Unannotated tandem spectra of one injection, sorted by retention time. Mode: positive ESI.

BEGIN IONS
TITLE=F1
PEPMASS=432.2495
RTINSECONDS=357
224.1039 24
228.0945 19
252.1919 15
270.1379 16
281.1215 21
294.1508 21
304.1640 22
315.1980 17
356.2003 22
364.1383 15
386.2059 100
388.2108 15
404.8586 19
415.2445 21
END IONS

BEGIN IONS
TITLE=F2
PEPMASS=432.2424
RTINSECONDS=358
182.0550 23
228.1011 23
281.1454 22
292.1578 22
296.1655 27
304.1584 22
304.2265 27
305.1706 21
318.2415 22
375.2079 21
386.2082 100
387.2131 49
402.2684 24
414.2381 30
END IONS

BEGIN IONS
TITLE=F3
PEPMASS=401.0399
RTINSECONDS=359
131.0892 8
155.0867 9
173.1268 8
192.1025 8
201.0939 8
278.2059 9
300.0901 9
301.1808 12
358.0044 11
379.1219 12
398.2533 8
399.0417 60
399.2641 15
401.0387 100
END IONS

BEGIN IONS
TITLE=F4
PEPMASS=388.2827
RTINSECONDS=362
137.0782 16
206.1474 14
250.1756 16
251.1830 22
261.2057 50
262.1750 46
263.1813 20
301.2335 21
328.2608 12
342.2401 100
343.2393 17
370.2711 62
371.2772 38
388.2817 96
END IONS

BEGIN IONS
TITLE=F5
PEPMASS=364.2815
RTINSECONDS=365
136.0719 12
192.1341 12
208.1723 8
222.1432 14
226.1006 8
262.1762 100
263.1773 17
278.2091 16
290.2471 9
291.2266 8
346.2700 9
349.2136 15
362.2389 23
364.2806 45
END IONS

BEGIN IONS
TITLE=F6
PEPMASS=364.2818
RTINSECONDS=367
218.7715 9
225.1498 9
233.1764 8
246.1540 8
250.1763 11
262.1775 100
263.1785 23
281.0555 8
346.2794 15
349.2039 13
350.6539 8
361.2643 9
362.2635 71
364.2796 62
END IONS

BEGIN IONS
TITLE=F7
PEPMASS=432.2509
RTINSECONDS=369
198.0923 17
224.1023 31
228.0972 19
265.1407 25
266.1454 17
294.1435 19
306.1456 20
307.1924 35
346.1742 100
347.1779 13
386.2258 14
388.2247 46
414.2380 24
432.2467 58
END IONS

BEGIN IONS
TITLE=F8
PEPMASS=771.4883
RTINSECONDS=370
241.1485 9
300.1176 7
358.2189 10
362.2668 7
388.2171 7
391.1965 7
400.2626 7
406.2737 11
420.3161 7
434.2615 15
485.3255 8
707.7010 7
729.3943 10
771.4843 100
END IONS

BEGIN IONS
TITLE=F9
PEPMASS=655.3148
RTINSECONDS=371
277.1481 7
294.1513 7
341.1989 8
368.2640 7
459.1427 7
535.2675 15
567.2491 10
577.2622 7
589.0381 7
595.2279 8
595.2930 27
610.2736 7
610.3080 10
655.3151 100
END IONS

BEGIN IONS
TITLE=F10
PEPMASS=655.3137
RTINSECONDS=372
138.0571 6
147.1161 6
239.0575 7
255.1723 6
343.2387 6
475.1843 7
495.2370 7
517.0751 7
535.2812 10
595.2876 18
596.2968 21
627.2830 7
653.3077 7
655.3106 100
END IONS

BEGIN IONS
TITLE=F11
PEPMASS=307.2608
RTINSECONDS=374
98.1061 7
147.1162 9
169.0790 12
170.1055 9
211.0625 7
211.0943 9
223.0372 9
238.1568 10
245.2242 8
261.0876 9
264.1236 7
305.1608 9
305.2482 12
307.2601 100
END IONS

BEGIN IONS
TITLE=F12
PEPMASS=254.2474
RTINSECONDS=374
57.9632 10
142.9812 7
167.1100 7
174.0585 7
179.0809 7
195.1826 7
207.9424 7
216.9294 6
232.0107 7
235.1042 6
254.2478 100
END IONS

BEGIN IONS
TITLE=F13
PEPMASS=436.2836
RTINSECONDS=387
185.0783 14
198.0879 10
268.1631 10
269.1723 13
298.1775 9
308.1959 17
348.2314 16
349.2364 100
350.2397 33
366.2378 20
367.2378 9
390.2334 9
418.2692 11
436.2813 56
END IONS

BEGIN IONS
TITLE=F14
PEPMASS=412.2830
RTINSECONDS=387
105.0670 44
122.0937 25
185.0798 43
198.0859 21
259.2066 16
269.1729 17
287.1803 18
298.1749 21
334.2684 22
338.2027 16
380.2943 29
394.2675 25
396.2949 19
412.2808 100
END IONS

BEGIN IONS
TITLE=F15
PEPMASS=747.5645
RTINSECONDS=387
185.0786 29
198.0872 12
199.0950 7
212.1024 9
240.1392 6
308.1982 13
309.2036 6
334.2699 83
335.2715 21
349.2358 16
350.2359 10
390.2395 14
436.2812 100
437.2834 34
END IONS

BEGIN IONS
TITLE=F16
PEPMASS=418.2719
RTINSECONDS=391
122.1034 10
123.1018 16
147.1089 10
226.0735 10
284.7043 15
289.2224 10
305.2462 11
307.1514 14
339.9135 10
381.2603 13
406.8804 10
415.2964 13
416.2544 34
418.2722 100
END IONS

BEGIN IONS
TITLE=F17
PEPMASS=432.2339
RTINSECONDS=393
198.0861 17
225.1132 17
226.9513 15
230.1100 12
240.1297 13
254.1522 14
309.2024 34
310.1753 100
334.2695 59
350.2079 61
378.2419 13
390.2393 20
418.2634 14
429.3216 16
END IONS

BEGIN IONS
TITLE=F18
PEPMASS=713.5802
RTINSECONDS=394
274.2147 8
275.2176 11
276.1925 11
310.1819 8
334.2686 100
335.2717 26
353.2436 5
355.2403 9
356.2498 13
385.2939 6
402.2951 45
403.2923 11
460.2830 8
495.7406 5
END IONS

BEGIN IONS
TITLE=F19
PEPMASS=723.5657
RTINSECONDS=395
185.0812 12
205.0100 6
310.1765 51
310.2170 8
311.1795 20
334.2707 100
335.2721 21
341.3557 7
350.2156 13
395.2833 7
410.2955 8
412.2794 82
413.2864 34
529.1826 10
END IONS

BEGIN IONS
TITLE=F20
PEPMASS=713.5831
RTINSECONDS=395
193.0215 5
251.1777 6
276.1897 6
312.1938 5
316.2187 6
334.2697 100
335.2709 16
335.3915 6
356.2440 7
357.2613 16
384.2881 12
402.2946 45
403.2962 15
637.4133 6
END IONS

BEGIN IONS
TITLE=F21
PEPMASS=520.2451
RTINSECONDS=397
124.0861 5
158.9646 6
185.1289 5
246.1749 5
298.9146 5
334.2677 6
347.7959 5
423.1175 5
443.2074 5
464.2649 5
485.2935 6
511.2111 5
517.3688 18
520.2427 100
END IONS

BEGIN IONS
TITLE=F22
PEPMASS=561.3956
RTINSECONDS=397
156.1366 7
193.1129 7
227.1124 9
233.0965 8
301.1349 8
328.1158 9
334.2706 28
335.2642 8
336.2818 7
439.2022 7
484.2111 7
488.2753 7
495.8030 7
561.3975 100
END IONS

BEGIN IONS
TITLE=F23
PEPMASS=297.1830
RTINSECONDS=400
105.0784 4
109.1010 3
113.0403 3
121.1023 4
159.0501 3
161.1303 3
177.0539 4
189.1151 4
193.0513 6
224.0991 5
244.8839 3
254.0983 4
280.2522 3
297.1815 100
END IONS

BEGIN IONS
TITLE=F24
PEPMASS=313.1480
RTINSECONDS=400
51.9651 5
122.0921 5
133.0988 6
148.9612 5
159.1229 9
166.8704 5
213.1655 7
215.1794 14
239.1768 7
257.1865 5
275.2027 11
280.2617 100
281.2629 22
313.1460 32
END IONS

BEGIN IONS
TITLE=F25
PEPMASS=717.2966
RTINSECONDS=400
319.1788 6
334.2651 18
335.2762 8
402.2922 6
473.2503 5
535.2664 6
595.2849 7
596.2941 6
601.2244 7
657.2738 23
658.2720 9
659.2823 6
685.2747 6
717.2934 100
END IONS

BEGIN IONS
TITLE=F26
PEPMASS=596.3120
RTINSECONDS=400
319.1635 100
320.1666 34
321.1739 6
596.3046 12
END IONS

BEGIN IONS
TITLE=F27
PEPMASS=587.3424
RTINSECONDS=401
159.0477 5
191.0746 5
193.0523 8
297.1686 6
313.1469 100
314.1494 26
331.1562 25
332.1639 4
END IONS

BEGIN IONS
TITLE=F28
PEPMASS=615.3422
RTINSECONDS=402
191.9947 12
199.1481 11
207.1220 9
212.1508 10
218.1356 12
257.1950 10
314.1566 13
319.1622 100
320.1654 24
323.2493 12
342.2141 13
358.1999 10
425.3526 14
615.3403 28
END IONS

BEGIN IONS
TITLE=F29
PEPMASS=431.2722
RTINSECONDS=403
133.0975 12
173.0591 15
176.1125 10
191.1022 13
275.1976 15
313.1462 100
314.1521 28
319.1626 55
331.1573 24
332.1613 13
334.2719 21
428.2581 20
429.2612 12
429.3207 29
END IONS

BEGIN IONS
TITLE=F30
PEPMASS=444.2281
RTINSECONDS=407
95.0816 4
145.1069 4
208.1342 4
250.0879 4
260.1141 4
299.1283 4
306.2548 4
313.1526 4
315.2014 3
315.2403 3
316.1952 3
319.1558 5
369.1154 4
444.2252 100
END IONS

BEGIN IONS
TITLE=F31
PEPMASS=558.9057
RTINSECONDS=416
193.1145 7
201.1174 5
203.8039 5
209.1264 11
347.2361 9
347.7376 5
348.2433 8
363.2530 22
363.7497 18
364.2507 8
379.2629 100
379.7628 96
380.2660 16
380.7700 6
END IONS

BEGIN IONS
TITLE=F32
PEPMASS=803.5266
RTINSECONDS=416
348.2837 5
382.2708 28
398.2333 7
416.2495 5
444.2411 100
445.2443 28
446.2398 8
803.5234 4
END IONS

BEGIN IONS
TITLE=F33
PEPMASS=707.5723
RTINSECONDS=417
348.2873 55
349.2898 11
382.2735 100
383.2751 37
384.2778 5
END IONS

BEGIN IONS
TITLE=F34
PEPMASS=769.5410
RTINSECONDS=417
123.0929 8
348.2878 18
382.2706 46
398.2346 11
408.2886 21
408.7896 8
410.2548 85
411.2622 18
412.2756 10
416.2448 11
444.2402 100
445.2449 28
446.2450 10
447.3547 14
END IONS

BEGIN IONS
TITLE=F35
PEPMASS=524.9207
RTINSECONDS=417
313.2518 15
313.7507 9
314.2205 8
329.2661 12
330.2445 9
330.7486 16
331.2529 7
345.2789 59
345.7827 24
346.2568 41
362.2700 100
362.7706 58
363.2728 8
364.7744 8
END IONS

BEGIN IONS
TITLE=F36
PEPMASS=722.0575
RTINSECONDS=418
328.2640 100
329.2651 21
330.2735 7
348.2835 7
349.2914 11
360.2894 76
361.2891 33
362.2748 13
364.2583 8
379.2618 6
382.2766 9
395.2821 9
398.2455 25
399.2505 7
END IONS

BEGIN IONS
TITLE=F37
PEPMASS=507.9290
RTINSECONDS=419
313.2511 24
313.7516 9
322.7552 5
329.2622 24
329.7653 7
330.2672 7
331.2729 4
334.2274 5
345.2293 4
345.2787 100
345.7793 49
346.2767 24
346.7885 9
347.2714 8
END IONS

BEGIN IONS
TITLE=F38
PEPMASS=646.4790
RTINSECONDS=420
123.1147 4
184.1699 5
294.2777 100
321.1778 9
323.1902 8
326.3051 80
348.2855 53
349.2890 24
END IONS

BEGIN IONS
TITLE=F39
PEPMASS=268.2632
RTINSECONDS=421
98.9871 3
121.1051 3
156.1386 5
170.1497 3
177.1604 3
184.1661 3
198.2079 2
202.9890 2
212.2131 2
226.2133 2
237.9104 2
251.2002 3
266.2198 3
268.2624 100
END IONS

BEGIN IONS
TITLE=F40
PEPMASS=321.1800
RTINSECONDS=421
176.1519 10
181.0622 8
184.1904 11
207.2106 8
215.1792 11
228.1997 14
233.9026 9
267.1299 10
278.2440 9
280.6976 11
294.2753 15
319.1607 16
319.2213 10
321.1790 100
END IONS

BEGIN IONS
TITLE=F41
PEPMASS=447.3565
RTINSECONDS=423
122.1006 22
157.1083 10
257.1918 9
273.1430 9
307.6639 10
347.7148 10
348.2847 100
349.2926 21
382.2704 33
383.2672 16
391.2779 10
444.2448 20
445.2378 12
447.3553 24
END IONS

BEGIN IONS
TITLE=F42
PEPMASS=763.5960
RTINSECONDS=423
185.0841 10
211.1257 10
294.2767 14
338.2025 11
344.2813 13
348.2849 100
349.2886 26
350.2031 29
382.2711 20
383.2328 10
421.2861 15
438.2959 64
439.2974 33
440.2995 21
END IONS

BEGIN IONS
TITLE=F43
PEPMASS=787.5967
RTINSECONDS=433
155.0247 23
279.1909 15
292.1635 12
348.2851 34
349.2904 13
374.2083 18
414.2180 27
444.2746 16
460.2197 100
461.2219 42
462.2189 64
462.2955 28
463.2208 16
463.3035 17
END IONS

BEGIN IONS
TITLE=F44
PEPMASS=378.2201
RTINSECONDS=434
122.0931 19
135.0471 19
147.0772 19
174.0475 19
188.9837 21
199.0888 19
250.9164 21
267.1950 19
280.0844 19
282.1468 20
287.2178 22
363.3561 22
376.3166 100
378.2174 65
END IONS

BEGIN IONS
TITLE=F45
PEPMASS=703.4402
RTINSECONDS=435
348.2863 38
349.2901 7
382.2705 100
383.2722 16
END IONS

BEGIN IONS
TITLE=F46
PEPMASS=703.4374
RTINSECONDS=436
348.2861 36
349.2891 8
382.2698 100
383.2725 13
END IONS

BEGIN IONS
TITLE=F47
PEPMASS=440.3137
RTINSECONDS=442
185.0803 23
198.0863 22
212.1016 8
226.1202 8
240.1358 13
268.1699 9
297.2066 29
298.2061 10
310.1739 8
312.1899 11
313.1965 7
326.2090 11
330.2000 7
440.3126 100
END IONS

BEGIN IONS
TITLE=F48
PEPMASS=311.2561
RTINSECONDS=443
95.0836 6
120.8856 12
158.9574 6
196.1344 6
247.1193 6
280.2615 5
291.1681 7
309.1280 6
311.2549 100
END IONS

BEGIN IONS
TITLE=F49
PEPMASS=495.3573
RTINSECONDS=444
107.0793 8
133.0975 7
158.9624 7
267.1563 7
274.0484 8
293.9018 7
341.7466 7
361.2274 7
362.9165 7
404.8748 7
453.3305 8
492.2956 7
492.3736 7
495.3537 100
END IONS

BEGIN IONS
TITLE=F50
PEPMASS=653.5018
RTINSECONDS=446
338.2436 100
339.2460 36
340.2501 4
348.2863 24
349.2894 5
END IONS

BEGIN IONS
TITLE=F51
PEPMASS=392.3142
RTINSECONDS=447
150.0905 9
151.0870 9
164.1013 10
192.1340 15
220.1646 12
221.1749 43
222.1849 9
236.1593 11
238.1776 15
250.1777 27
326.2368 13
341.2643 9
374.2978 20
392.3103 100
END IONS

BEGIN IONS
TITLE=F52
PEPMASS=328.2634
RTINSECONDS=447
182.1504 6
189.1653 5
198.1841 5
294.2769 100
295.2827 24
326.2446 25
326.3021 11
328.2589 6
END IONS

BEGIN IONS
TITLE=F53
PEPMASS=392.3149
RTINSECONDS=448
91.0571 9
111.1185 9
164.1000 13
220.1664 9
221.1731 37
236.1590 17
250.1755 24
262.1665 20
290.2115 10
326.2353 12
350.8839 10
374.2990 26
375.3048 27
392.3098 100
END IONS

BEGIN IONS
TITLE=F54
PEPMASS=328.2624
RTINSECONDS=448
105.0702 6
132.0341 4
170.1560 5
199.1021 4
294.2771 100
295.2787 25
296.2785 4
326.2450 36
326.3018 5
END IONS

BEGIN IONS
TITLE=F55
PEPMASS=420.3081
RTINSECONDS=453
146.1040 7
186.0189 8
204.1387 8
220.1188 7
220.8252 10
235.1042 7
275.0943 9
313.2123 9
323.1924 11
335.1888 8
341.1880 9
365.1425 9
401.2631 8
420.3058 100
END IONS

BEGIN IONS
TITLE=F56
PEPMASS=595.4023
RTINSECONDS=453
247.1604 6
301.2005 10
312.2585 5
315.1713 8
317.1773 100
318.1825 24
320.1818 6
321.1808 7
335.1887 59
336.1903 32
353.2009 6
459.1768 8
464.0778 7
523.3858 7
END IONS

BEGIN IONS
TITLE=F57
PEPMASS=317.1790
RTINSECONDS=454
71.8951 7
97.1050 10
103.0541 6
105.0687 18
122.0922 9
149.0196 7
161.1304 8
209.0744 7
209.0946 7
250.1322 7
279.2287 10
280.2335 10
290.7234 6
317.1780 100
END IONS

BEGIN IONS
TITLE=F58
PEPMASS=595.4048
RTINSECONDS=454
163.1148 6
239.1957 6
249.0819 7
259.0593 6
302.1986 6
317.1778 100
318.1837 40
319.1648 7
321.1746 9
335.1882 77
336.1911 25
348.2866 7
365.2184 6
593.3444 7
END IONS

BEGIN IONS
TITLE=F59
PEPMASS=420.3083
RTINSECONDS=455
135.0658 6
145.0974 5
173.0643 7
217.1577 5
230.2702 5
241.1959 5
249.1416 5
298.2238 5
301.2148 6
326.2550 6
349.2977 6
392.3416 6
412.7990 5
420.3082 100
END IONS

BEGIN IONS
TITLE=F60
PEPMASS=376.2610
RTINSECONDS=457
121.0601 10
122.0902 8
138.0875 8
161.1306 7
206.0037 7
250.2143 7
279.1930 9
286.1770 8
336.1514 8
337.9163 7
342.2794 13
353.2187 8
374.3018 35
376.2598 100
END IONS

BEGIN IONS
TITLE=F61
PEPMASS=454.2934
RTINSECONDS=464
200.0446 8
229.2108 6
263.1658 6
281.7787 6
303.0858 6
303.2176 9
339.1749 6
353.1797 6
402.2588 6
405.7153 9
411.2748 7
452.3170 9
452.5077 11
454.2897 100
END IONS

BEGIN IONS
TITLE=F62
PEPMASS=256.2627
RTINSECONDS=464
105.0721 6
141.9993 6
189.1652 9
207.1708 5
213.9195 6
224.0570 7
234.9324 8
256.2601 100
END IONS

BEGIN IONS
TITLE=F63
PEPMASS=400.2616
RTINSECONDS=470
92.0535 6
119.0851 5
121.0628 8
138.0897 5
151.1489 5
232.2142 5
261.1471 5
286.2181 5
292.2672 6
335.2040 6
380.2762 7
397.2907 9
398.3048 7
400.2610 100
END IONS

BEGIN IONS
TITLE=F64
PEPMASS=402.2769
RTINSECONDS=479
111.0786 5
131.1116 5
135.1188 6
167.0452 6
173.1243 5
189.0329 5
195.0874 5
261.0876 5
325.1482 4
383.3335 6
400.2610 23
400.3173 7
400.3533 5
402.2773 100
END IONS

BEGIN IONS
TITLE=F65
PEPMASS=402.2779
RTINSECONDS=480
106.9905 2
149.1360 2
193.1018 2
198.0649 2
213.0994 2
245.1017 2
259.0171 2
279.2653 2
300.0926 2
383.3285 2
399.2959 2
400.2584 12
400.3167 4
402.2746 100
END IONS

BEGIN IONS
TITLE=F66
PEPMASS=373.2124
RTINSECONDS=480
96.0934 6
103.0499 7
195.0289 7
207.1187 8
229.0783 10
353.1877 8
370.2910 5
371.1714 7
371.2597 8
371.2996 25
373.2093 100
END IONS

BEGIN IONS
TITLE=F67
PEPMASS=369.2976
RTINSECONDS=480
95.0795 5
105.0668 6
119.0128 5
157.9924 7
159.1127 5
161.9903 5
163.0077 7
185.7956 6
233.0964 6
239.1429 5
297.1586 7
326.2112 6
367.1930 18
369.2951 100
END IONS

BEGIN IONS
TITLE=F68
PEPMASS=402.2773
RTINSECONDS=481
147.1111 2
184.1069 3
209.0457 2
271.1236 2
323.1992 2
333.1761 2
341.1728 2
345.8763 2
361.1630 2
367.1795 2
374.2500 2
400.2601 11
400.3235 3
402.2759 100
END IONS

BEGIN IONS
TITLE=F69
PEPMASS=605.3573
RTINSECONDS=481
163.1504 6
200.9610 7
209.0723 11
246.1815 8
263.1277 7
288.0958 6
307.2346 7
348.2569 6
419.2671 19
420.2667 13
421.2829 7
571.1422 6
603.3894 14
605.3553 100
END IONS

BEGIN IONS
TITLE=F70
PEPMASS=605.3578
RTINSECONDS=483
76.9249 2
207.1719 3
209.0792 3
278.2036 2
389.2359 2
419.2634 11
420.2724 2
421.2766 5
423.2848 2
435.2603 3
479.7446 2
482.2109 2
603.3923 4
605.3539 100
END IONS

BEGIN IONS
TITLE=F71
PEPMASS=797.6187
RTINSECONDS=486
129.0708 4
226.9489 10
410.3020 100
411.3058 28
412.3084 9
710.1591 4
END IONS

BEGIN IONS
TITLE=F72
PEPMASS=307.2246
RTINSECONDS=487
107.0814 9
117.0668 10
149.0901 9
149.1363 11
179.1038 22
193.1241 9
206.9931 10
221.1541 11
224.1678 10
268.1364 11
287.2324 28
305.1605 16
305.2475 48
307.2241 100
END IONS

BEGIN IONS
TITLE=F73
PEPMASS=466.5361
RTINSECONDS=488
203.1875 8
233.1026 7
242.2815 7
254.1140 8
279.1890 9
329.2057 8
353.2814 7
367.2820 7
406.3654 7
408.1650 8
426.0706 9
466.5338 100
END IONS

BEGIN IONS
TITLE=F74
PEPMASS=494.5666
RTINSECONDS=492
151.1091 8
158.9623 15
160.0482 8
163.1121 8
226.9472 8
243.2886 8
263.1565 9
283.1607 11
288.9124 13
289.9058 8
310.8488 9
464.2695 8
489.9837 8
494.5620 100
END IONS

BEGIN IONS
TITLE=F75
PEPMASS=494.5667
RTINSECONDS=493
172.1179 7
193.1190 8
226.9510 8
242.2811 13
294.8856 7
313.1557 6
358.6749 9
367.2027 6
373.1692 6
449.2251 6
491.2410 6
492.2120 6
492.3269 6
494.5649 100
END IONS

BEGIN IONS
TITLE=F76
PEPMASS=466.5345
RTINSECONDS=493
182.1194 7
201.1644 6
218.9272 7
260.9370 6
289.0766 6
306.2100 9
310.9090 6
326.2014 7
337.1812 7
347.2290 6
382.2946 6
437.3324 6
458.7459 7
466.5343 100
END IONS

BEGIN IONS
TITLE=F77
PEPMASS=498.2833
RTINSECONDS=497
123.0408 5
153.0636 4
158.9671 4
192.1010 4
220.0921 7
226.9506 18
279.1936 4
329.8142 4
362.9287 6
463.3670 4
468.7813 4
495.5707 27
496.5807 9
498.2842 100
END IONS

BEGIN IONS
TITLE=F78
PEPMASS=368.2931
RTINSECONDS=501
178.9816 9
233.0203 8
253.2862 9
255.2094 8
258.8536 9
299.1946 14
307.8726 8
311.1071 11
335.2967 8
348.2522 9
350.2571 8
366.1533 8
366.2731 27
368.2901 100
END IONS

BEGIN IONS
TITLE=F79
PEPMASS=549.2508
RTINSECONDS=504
185.1319 9
226.1359 9
235.1688 10
299.1904 21
451.3153 11
475.2097 13
483.3494 10
500.2233 11
503.1970 14
522.6246 10
531.2391 15
532.2372 24
545.3711 10
549.2471 100
END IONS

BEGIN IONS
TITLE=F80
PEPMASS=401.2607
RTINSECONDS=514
121.0660 45
122.0638 31
200.1663 36
200.9556 37
210.0803 35
269.2525 36
279.0899 31
350.3889 45
372.0205 35
373.2577 34
381.1824 33
388.1466 45
399.2057 100
401.2607 49
END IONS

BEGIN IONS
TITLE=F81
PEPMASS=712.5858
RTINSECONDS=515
354.2750 18
355.2841 5
378.3478 4
379.2855 6
381.2965 100
382.3001 24
383.2993 5
383.3092 9
END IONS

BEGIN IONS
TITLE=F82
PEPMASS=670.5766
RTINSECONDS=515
338.1109 7
339.2872 44
340.2903 20
340.3691 8
354.2772 100
355.2819 47
370.2373 8
463.1784 8
473.3344 8
505.3396 8
520.2493 9
541.3516 8
623.2948 12
625.3040 8
END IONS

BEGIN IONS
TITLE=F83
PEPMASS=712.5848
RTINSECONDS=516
345.2326 9
354.2784 35
355.2783 12
370.3066 13
378.3349 14
379.2377 9
381.2962 100
382.2687 15
382.3029 22
383.2740 15
401.3383 9
405.2956 12
442.8606 10
631.2592 10
END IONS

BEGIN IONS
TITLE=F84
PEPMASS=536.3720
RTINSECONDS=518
164.0668 6
230.0783 5
263.1469 5
277.1774 5
366.9048 5
380.2544 16
381.2587 7
414.1141 5
459.7946 5
533.2556 18
533.3279 7
533.8365 5
534.2581 8
536.3680 100
END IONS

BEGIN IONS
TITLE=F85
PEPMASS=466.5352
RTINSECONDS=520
121.1045 3
209.0772 3
226.9477 5
246.9753 3
309.1213 3
328.9099 3
353.2628 3
355.2770 3
404.9907 4
422.0992 3
442.6843 4
461.6872 3
464.4499 3
466.5347 100
END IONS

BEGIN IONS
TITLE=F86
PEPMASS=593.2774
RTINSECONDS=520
291.1951 11
388.8718 10
420.0203 11
447.2229 16
461.2435 11
462.2605 10
492.2576 15
516.1876 10
531.1084 10
533.2543 51
534.2697 14
564.2276 13
577.8734 11
593.2748 100
END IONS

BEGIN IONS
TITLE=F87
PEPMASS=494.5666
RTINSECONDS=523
137.0785 5
226.9500 13
237.1494 5
242.2787 6
270.3130 4
288.9160 5
353.2362 5
381.2924 7
382.1883 4
382.2932 9
427.0486 4
435.0530 4
451.2256 4
494.5629 100
END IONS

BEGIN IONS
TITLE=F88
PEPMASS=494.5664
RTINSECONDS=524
133.0857 3
158.9671 3
188.1034 3
211.1542 3
226.0906 3
226.9512 4
226.9743 3
242.2825 3
288.9199 3
361.7942 3
381.2958 6
392.2461 3
492.5639 3
494.5646 100
END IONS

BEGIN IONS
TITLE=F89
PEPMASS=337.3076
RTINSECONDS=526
97.0990 9
129.1544 8
161.0923 8
198.8445 8
277.1440 10
286.2032 11
295.1652 9
297.3090 20
298.3175 13
319.2959 8
325.9275 9
335.2102 10
335.2579 13
337.3072 100
END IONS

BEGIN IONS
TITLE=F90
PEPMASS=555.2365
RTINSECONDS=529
135.1239 8
187.1690 7
240.2718 8
268.0001 7
276.7231 8
279.0968 7
294.2369 17
295.1962 7
301.2107 100
302.2131 27
331.2058 7
537.2245 21
553.2569 28
555.2356 30
END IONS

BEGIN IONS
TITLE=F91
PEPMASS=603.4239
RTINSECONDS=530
249.1074 6
279.1973 15
319.2257 8
329.2030 11
331.1741 7
347.2314 13
348.2336 8
350.2251 6
433.2091 6
564.4698 10
583.5007 6
601.3765 6
601.8798 6
603.4227 100
END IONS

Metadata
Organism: Cyanobacteria
Instrument: maXis
Study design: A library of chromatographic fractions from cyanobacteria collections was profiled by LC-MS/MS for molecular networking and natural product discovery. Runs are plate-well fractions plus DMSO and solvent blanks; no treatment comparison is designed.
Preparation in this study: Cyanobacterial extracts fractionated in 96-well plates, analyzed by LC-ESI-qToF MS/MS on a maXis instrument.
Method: LC-ESI-qToF MS/MS, maXis
Dataset: Cyanobacteria
